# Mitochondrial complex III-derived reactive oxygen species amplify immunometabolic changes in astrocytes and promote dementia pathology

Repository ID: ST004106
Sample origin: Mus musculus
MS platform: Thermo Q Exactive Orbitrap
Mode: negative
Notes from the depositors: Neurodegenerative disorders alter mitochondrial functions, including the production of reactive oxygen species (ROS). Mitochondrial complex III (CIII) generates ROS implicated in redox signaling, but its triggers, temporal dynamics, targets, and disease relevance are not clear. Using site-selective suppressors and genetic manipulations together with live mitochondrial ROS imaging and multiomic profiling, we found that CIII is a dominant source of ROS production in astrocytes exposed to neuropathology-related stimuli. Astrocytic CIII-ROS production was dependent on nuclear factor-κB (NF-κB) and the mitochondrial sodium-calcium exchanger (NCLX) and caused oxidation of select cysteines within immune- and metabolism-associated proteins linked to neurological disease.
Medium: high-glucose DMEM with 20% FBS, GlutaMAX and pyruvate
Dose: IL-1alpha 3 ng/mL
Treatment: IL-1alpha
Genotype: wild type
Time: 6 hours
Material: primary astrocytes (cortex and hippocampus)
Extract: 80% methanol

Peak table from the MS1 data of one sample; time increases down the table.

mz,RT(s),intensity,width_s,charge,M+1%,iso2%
277.042,383,4.5e4,14,-,-,-
192.990,383,4.2e4,16,-,-,-
500.657,383,3.6e4,28,-,-,-
299.037,383,3.1e4,14,-,-,-
508.044,383,2.8e4,39,-,-,-
448.036,383,2.8e4,62,-,-,-
157.014,383,2.5e4,280,-,-,-
531.004,384,5.2e4,64,-,-,-
613.007,384,2.9e4,58,-,-,-
346.036,387,2.9e4,31,-,-,-
122.025,388,3.2e5,206,-,-,-
365.031,388,3.1e5,74,1,20,15
425.040,388,1.9e5,45,1,35,29
447.034,388,1.0e5,69,-,-,-
507.042,388,7.9e4,39,-,-,-
381.005,388,4.9e4,71,-,-,-
105.046,388,2.4e4,38,-,-,-
201.016,389,6.6e4,46,-,-,-
379.003,389,6.3e4,36,-,-,-
591.012,389,5.2e4,36,1,53,-
226.083,389,4.0e4,13,-,-,-
485.048,389,3.9e4,30,1,48,51
141.012,389,3.3e4,82,-,-,-
222.044,389,2.4e4,17,-,-,-
242.013,391,4.9e4,18,-,-,-
285.033,391,2.7e4,55,-,-,-
220.065,392,4.3e4,14,-,-,-
342.966,392,2.7e4,68,-,-,-
357.061,393,1.5e5,13,1,22,-
227.997,393,6.1e4,20,-,-,-
274.036,393,6.0e4,14,-,-,-
318.994,393,3.8e4,88,-,-,-
334.045,393,2.7e4,9,-,-,-
234.975,395,1.5e5,10,-,-,-
201.035,395,7.2e4,20,-,-,-
236.971,395,7.0e4,12,-,-,-
231.978,395,7.0e4,10,-,-,-
145.098,395,6.5e4,12,-,-,-
112.051,395,6.0e4,8,-,-,-
178.027,395,5.7e4,14,-,-,-
121.052,395,5.2e4,14,-,-,-
107.036,395,4.8e4,11,-,-,-
346.011,395,4.0e4,6,-,-,-
188.092,395,3.8e4,16,-,-,-
368.006,395,3.0e4,9,-,-,-
205.997,395,2.8e4,28,-,-,-
380.004,395,2.7e4,37,-,-,-
150.067,395,2.5e4,21,-,-,-
274.024,396,4.6e4,15,-,-,-
173.104,396,3.6e4,11,-,-,-
162.023,397,1.5e5,15,1,15,-
255.029,397,8.2e4,10,-,-,-
277.011,397,5.7e4,11,-,-,-
132.057,397,5.4e4,29,-,-,-
92.025,397,5.3e4,66,-,-,-
136.051,397,4.1e4,36,-,-,-
214.015,397,3.5e4,15,-,-,-
201.040,397,3.2e4,11,-,-,-
143.915,397,3.1e4,92,-,-,-
532.095,397,2.6e4,15,-,-,-
590.105,397,2.6e4,7,-,-,-
158.046,398,2.7e5,14,1,7,-
156.991,398,2.1e5,465,-,-,-
385.074,398,4.6e4,6,-,-,-
193.033,398,3.9e4,14,-,-,-
211.061,398,3.5e4,14,-,-,-
612.100,398,3.1e4,19,-,-,-
164.056,398,2.8e4,11,-,-,-
164.126,399,5.6e4,11,-,-,-
552.091,399,4.5e4,18,-,-,-
120.020,399,2.9e4,190,-,-,-
160.907,399,2.6e4,22,-,-,-
164.066,401,2.0e5,15,-,-,-
249.049,401,1.7e5,16,-,-,-
164.060,401,7.0e4,12,-,-,-
260.059,401,4.3e4,15,-,-,-
114.936,401,4.1e4,35,-,-,-
404.060,401,4.1e4,14,-,-,-
164.085,401,3.8e4,5,-,-,-
120.056,401,3.7e4,37,-,-,-
309.057,401,3.2e4,14,-,-,-
106.041,402,1.4e5,78,-,-,-
282.038,402,6.0e4,15,-,-,-
262.048,402,4.9e4,12,-,-,-
554.153,402,4.6e4,10,-,-,-
252.087,402,2.8e4,9,-,-,-
740.211,402,2.6e4,6,-,-,-
180.052,402,2.5e4,5,-,-,-
657.149,402,2.4e4,9,-,-,-
411.140,403,2.7e5,10,1,36,11
204.063,403,1.6e5,11,-,-,-
222.030,403,1.5e5,18,-,-,-
165.069,403,1.4e5,13,-,-,-
107.050,403,1.2e5,15,-,-,-
493.144,403,1.0e5,11,1,31,-
530.097,403,9.6e4,17,1,41,-
186.041,403,7.9e4,15,-,-,-
553.152,403,6.8e4,12,-,-,-
328.077,403,5.5e4,11,-,-,-
286.067,403,3.6e4,11,-,-,-
717.157,403,2.9e4,12,-,-,-
192.066,403,2.8e4,18,-,-,-
658.208,403,2.4e4,6,-,-,-
351.132,404,1.7e5,12,1,21,-
448.094,404,1.6e5,17,1,48,30
470.089,404,1.5e5,17,1,31,-
635.155,404,5.7e4,12,1,60,-
575.146,404,5.2e4,11,-,-,-
224.027,404,4.4e4,21,-,-,-
364.041,404,4.4e4,16,-,-,-
134.036,404,4.3e4,115,-,-,-
72.009,404,3.9e4,17,-,-,-
261.038,404,3.2e4,18,-,-,-
486.062,404,2.7e4,15,-,-,-
292.067,406,4.0e4,15,-,-,-
164.058,406,3.1e4,12,-,-,-
116.025,406,2.4e4,39,-,-,-
122.025,407,3.3e5,15,-,-,-
222.077,407,7.3e4,13,-,-,-
416.081,407,3.2e4,7,-,-,-
97.029,407,3.0e4,53,-,-,-
130.014,407,2.8e4,281,-,-,-
334.078,408,7.5e4,11,-,-,-
201.035,408,5.9e4,11,-,-,-
274.069,408,4.3e4,9,-,-,-
371.031,409,5.8e4,16,-,-,-
163.051,409,2.6e4,135,-,-,-
145.025,409,2.5e4,57,-,-,-
267.090,411,8.3e4,15,-,-,-
168.999,411,6.6e4,15,-,-,-
149.035,411,3.7e4,24,-,-,-
190.994,411,2.5e4,13,-,-,-
145.014,411,2.4e4,95,-,-,-
130.081,412,2.0e5,17,-,-,-
311.023,412,1.3e5,13,1,19,-
231.017,412,6.8e4,13,-,-,-
112.922,412,4.7e4,6,-,-,-
519.167,412,3.1e4,5,-,-,-
165.019,412,2.9e4,107,-,-,-
160.907,412,2.9e4,26,-,-,-
601.170,412,2.8e4,7,-,-,-
459.159,412,2.7e4,6,-,-,-
87.030,412,2.6e4,10,-,-,-
102.028,412,2.5e4,99,-,-,-
169.011,413,1.9e5,16,-,-,-
317.148,413,7.1e4,10,-,-,-
377.156,413,6.6e4,12,-,-,-
184.061,413,5.1e4,84,-,-,-
257.015,413,4.5e4,11,-,-,-
130.073,413,4.3e4,15,-,-,-
130.101,413,3.5e4,13,-,-,-
197.007,413,3.3e4,9,-,-,-
111.031,413,2.4e4,43,-,-,-
170.996,414,3.7e4,32,-,-,-
162.056,414,2.6e4,68,-,-,-
181.025,414,2.5e4,46,-,-,-
115.040,415,3.7e5,10,-,-,-
130.095,415,8.8e4,16,-,-,-
230.021,415,5.4e4,13,-,-,-
130.105,415,3.2e4,10,-,-,-
118.023,415,2.9e4,47,-,-,-
475.213,415,2.8e4,6,-,-,-
173.045,415,2.8e4,84,-,-,-
158.118,417,8.4e4,15,-,-,-
226.075,417,8.2e4,11,-,-,-
201.034,417,5.6e4,15,-,-,-
110.976,417,5.6e4,13,-,-,-
132.868,417,3.6e4,84,-,-,-
240.085,417,3.5e4,12,-,-,-
110.036,417,3.4e4,170,-,-,-
344.132,417,3.2e4,12,-,-,-
168.066,417,3.1e4,57,-,-,-
442.105,417,2.6e4,8,-,-,-
195.905,417,2.4e4,26,-,-,-
274.096,418,2.5e5,15,1,11,-
188.046,418,2.0e5,13,-,-,-
215.064,418,1.4e5,17,-,-,-
189.034,418,1.4e5,12,-,-,-
170.079,418,9.7e4,15,-,-,-
425.175,418,5.5e4,8,-,-,-
121.944,418,5.3e4,16,-,-,-
208.934,418,5.3e4,26,-,-,-
228.064,418,4.4e4,12,-,-,-
294.093,418,3.8e4,13,-,-,-
452.078,418,3.2e4,17,-,-,-
262.129,418,3.0e4,11,-,-,-
275.073,418,3.0e4,11,-,-,-
118.030,418,2.6e4,62,-,-,-
343.172,419,1.9e5,11,1,25,15
283.163,419,1.8e5,12,1,15,-
160.061,419,1.2e5,13,-,-,-
248.054,419,6.9e4,29,-,-,-
485.183,419,6.5e4,13,1,43,-
190.043,419,6.0e4,15,-,-,-
202.108,419,3.9e4,16,-,-,-
568.188,419,3.4e4,8,-,-,-
133.041,419,3.3e4,74,-,-,-
214.069,419,2.7e4,11,-,-,-
450.076,419,2.5e4,13,-,-,-
285.089,420,5.8e4,10,-,-,-
